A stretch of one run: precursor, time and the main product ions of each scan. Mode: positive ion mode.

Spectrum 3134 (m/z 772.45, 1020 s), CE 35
755.06,40
754.04,100
592.00,4

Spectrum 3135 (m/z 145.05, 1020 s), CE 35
144.62,100

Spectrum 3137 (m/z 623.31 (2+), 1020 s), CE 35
773.08,39
771.96,100
755.18,3
754.13,6
622.92,27
613.69,6
610.83,8
609.89,18
593.04,2
532.69,8
456.44,18
455.72,4
452.17,2
324.26,2
294.57,16

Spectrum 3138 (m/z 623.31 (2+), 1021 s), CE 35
774.08,4
772.96,98
771.96,100
755.12,6
754.09,6
624.89,4
614.18,5
610.98,17
609.93,22
593.17,2
592.01,3
548.28,3
533.34,7
532.62,4
486.41,2
467.09,2
457.36,8
456.29,19
455.27,2
324.55,6
295.56,3
294.47,14

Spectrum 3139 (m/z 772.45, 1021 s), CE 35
755.02,31
754.08,100
592.09,3

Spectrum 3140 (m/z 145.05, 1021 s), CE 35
144.62,100

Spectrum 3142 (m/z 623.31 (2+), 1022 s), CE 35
773.02,32
771.98,100
754.95,3
753.99,5
622.95,25
613.54,11
610.91,5
609.94,24
591.96,3
533.11,4
456.30,24
451.86,3
324.53,5
294.49,11

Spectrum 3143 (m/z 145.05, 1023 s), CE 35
144.47,100

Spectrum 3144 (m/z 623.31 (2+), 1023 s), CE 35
773.01,95
772.09,100
755.12,4
753.97,4
624.90,10
614.30,4
611.03,18
609.89,21
592.02,3
533.30,7
532.45,4
486.35,3
467.20,4
457.32,7
456.37,21
455.62,5
452.28,3
324.55,5
295.50,3
294.54,17

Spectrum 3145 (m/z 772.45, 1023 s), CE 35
755.04,39
754.06,100
592.06,3

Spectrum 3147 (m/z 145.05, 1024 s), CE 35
142.88,100

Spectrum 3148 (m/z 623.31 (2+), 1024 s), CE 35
773.02,72
771.91,100
755.12,4
753.98,6
613.91,5
611.01,13
609.90,19
605.06,3
532.98,14
531.77,4
467.18,4
457.42,9
456.45,15
455.73,6
324.57,5
294.56,13

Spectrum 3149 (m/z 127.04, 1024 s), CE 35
126.54,100

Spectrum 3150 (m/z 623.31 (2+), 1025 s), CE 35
772.97,100
772.05,70
755.23,3
754.32,3
624.90,27
623.13,16
614.36,4
613.55,2
610.96,20
609.93,13
605.65,2
548.16,5
533.43,5
532.77,6
457.47,9
456.27,23
452.43,2
324.72,4
295.72,5
294.58,18

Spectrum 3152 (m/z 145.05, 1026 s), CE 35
144.50,100

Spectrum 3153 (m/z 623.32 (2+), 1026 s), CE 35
772.99,80
771.96,100
755.10,5
754.11,5
614.48,2
613.42,3
611.00,13
610.00,26
562.30,2
548.21,5
533.62,2
532.79,8
466.55,5
457.45,5
456.20,26
324.56,3
294.55,14

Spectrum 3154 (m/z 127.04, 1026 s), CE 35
127.50,2
126.51,100

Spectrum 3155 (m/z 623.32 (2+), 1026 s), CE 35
772.99,100
772.15,90
754.97,3
624.88,21
623.01,7
614.53,4
613.79,2
611.08,18
609.89,15
592.75,3
548.39,2
533.39,9
532.51,4
467.31,2
457.43,7
456.35,26
455.26,2
452.40,3
324.50,8
295.60,3
294.52,18

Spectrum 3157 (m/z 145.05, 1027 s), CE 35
144.57,100

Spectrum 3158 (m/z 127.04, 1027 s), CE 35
127.49,1
126.50,100

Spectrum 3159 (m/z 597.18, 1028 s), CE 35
578.72,5
434.55,100
416.63,9
314.65,3
308.61,2
272.68,20

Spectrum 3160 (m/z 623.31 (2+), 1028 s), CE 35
773.05,100
771.94,51
755.08,5
614.29,8
611.03,12
610.02,18
604.64,3
591.98,4
547.67,3
533.02,11
532.07,3
486.61,4
467.44,2
457.13,3
456.26,18
455.10,3
324.53,7
294.60,9

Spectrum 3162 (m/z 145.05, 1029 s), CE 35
142.05,100

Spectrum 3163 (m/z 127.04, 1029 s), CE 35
126.63,100

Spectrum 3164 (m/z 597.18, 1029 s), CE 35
578.68,5
434.58,100
416.70,9
272.67,20

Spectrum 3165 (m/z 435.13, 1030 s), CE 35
416.65,17
398.72,6
273.78,15
272.67,100

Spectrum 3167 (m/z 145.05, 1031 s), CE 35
142.82,100

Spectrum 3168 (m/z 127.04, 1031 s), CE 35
126.57,100

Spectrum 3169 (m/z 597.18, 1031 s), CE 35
578.76,5
434.63,100
416.67,9
314.67,2
272.71,21

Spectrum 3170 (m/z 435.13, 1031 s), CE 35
417.67,3
416.69,16
273.76,17
272.69,100

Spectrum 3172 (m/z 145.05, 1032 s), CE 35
144.52,100

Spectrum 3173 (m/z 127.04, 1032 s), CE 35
126.57,100

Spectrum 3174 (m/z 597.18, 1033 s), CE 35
578.59,6
434.58,100
416.70,8
314.66,2
272.63,21

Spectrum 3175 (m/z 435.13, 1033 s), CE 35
417.77,2
416.56,13
273.71,11
272.68,100

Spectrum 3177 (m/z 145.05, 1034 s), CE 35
144.66,100
133.85,1
126.16,1

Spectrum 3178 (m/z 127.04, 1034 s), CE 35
126.65,100
112.84,1

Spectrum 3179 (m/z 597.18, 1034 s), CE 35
578.63,4
434.55,100
416.69,8
272.68,22

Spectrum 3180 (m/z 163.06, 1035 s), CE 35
144.48,100

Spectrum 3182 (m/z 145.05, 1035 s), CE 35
144.50,100

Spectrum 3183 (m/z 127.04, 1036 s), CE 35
108.87,100

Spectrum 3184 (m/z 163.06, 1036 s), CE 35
160.86,5
144.58,100

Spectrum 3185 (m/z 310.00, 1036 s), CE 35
300.82,14
291.71,100
282.86,12
264.90,13
262.96,4
251.83,5

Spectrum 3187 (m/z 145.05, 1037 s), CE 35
144.63,100

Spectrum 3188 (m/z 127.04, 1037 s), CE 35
126.65,100

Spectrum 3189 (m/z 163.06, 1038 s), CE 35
133.82,100
102.87,90

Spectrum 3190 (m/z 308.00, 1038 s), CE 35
306.02,37
287.24,100
280.11,32
279.23,43
267.75,21
263.05,14
244.77,43
207.78,25

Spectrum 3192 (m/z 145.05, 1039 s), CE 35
144.69,100

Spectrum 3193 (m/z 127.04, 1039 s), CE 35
127.51,1
126.49,100

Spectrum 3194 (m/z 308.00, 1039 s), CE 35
299.35,16
290.68,100
277.71,7
272.79,67
271.82,9
249.83,6
248.75,31
203.76,7
190.80,5
186.12,11

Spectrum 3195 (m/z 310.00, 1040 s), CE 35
308.02,100
300.81,45
292.79,97
290.04,24
289.33,25
233.82,23
214.90,4
166.80,5
150.93,10

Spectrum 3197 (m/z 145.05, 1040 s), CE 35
144.63,100

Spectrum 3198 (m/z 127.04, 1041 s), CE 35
119.92,100

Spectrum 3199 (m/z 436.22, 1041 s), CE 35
418.38,65
417.49,14
400.53,100
390.70,20
382.65,52
364.71,21
346.65,7
320.82,6
273.80,4
266.47,4
264.53,5
260.80,2
248.59,62
230.42,10
152.56,10
136.65,3
134.67,26

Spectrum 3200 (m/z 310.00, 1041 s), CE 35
300.79,16
292.76,100
286.78,5
281.69,29
268.75,15
265.92,4
236.92,24
232.92,24

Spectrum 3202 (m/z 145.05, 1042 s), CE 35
144.53,100

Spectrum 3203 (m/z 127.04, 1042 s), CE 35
126.52,100

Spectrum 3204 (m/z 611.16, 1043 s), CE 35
610.90,30
464.53,28
448.61,6
302.62,100

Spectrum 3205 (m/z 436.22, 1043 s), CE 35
418.21,59
417.14,8
400.58,100
390.67,14
382.61,54
364.66,22
346.80,4
320.70,6
266.54,5
264.52,4
260.79,2
248.68,54
248.03,5
230.57,12
152.70,10
136.65,3
134.68,30

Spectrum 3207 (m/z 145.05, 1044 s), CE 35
144.67,100

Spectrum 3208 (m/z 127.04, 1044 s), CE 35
126.50,100

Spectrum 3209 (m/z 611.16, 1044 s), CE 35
610.97,15
464.56,27
448.47,5
302.67,100

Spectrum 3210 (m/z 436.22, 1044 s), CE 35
418.20,96
416.82,4
400.76,100
400.11,37
390.51,30
382.79,51
382.18,16
364.71,29
346.70,7
320.71,6
273.58,3
272.85,2
266.63,6
265.93,3
264.49,7
260.83,4
248.57,94
230.47,14
218.68,2
152.69,11
136.64,5
134.65,49

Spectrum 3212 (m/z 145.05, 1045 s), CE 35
144.70,100
134.84,1

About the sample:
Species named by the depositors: Solanum lycopersicum
MS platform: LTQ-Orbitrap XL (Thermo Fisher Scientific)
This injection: organism: Solanum lycopersicum; tissue: fruit; ecotype: Micro-Tom
Title: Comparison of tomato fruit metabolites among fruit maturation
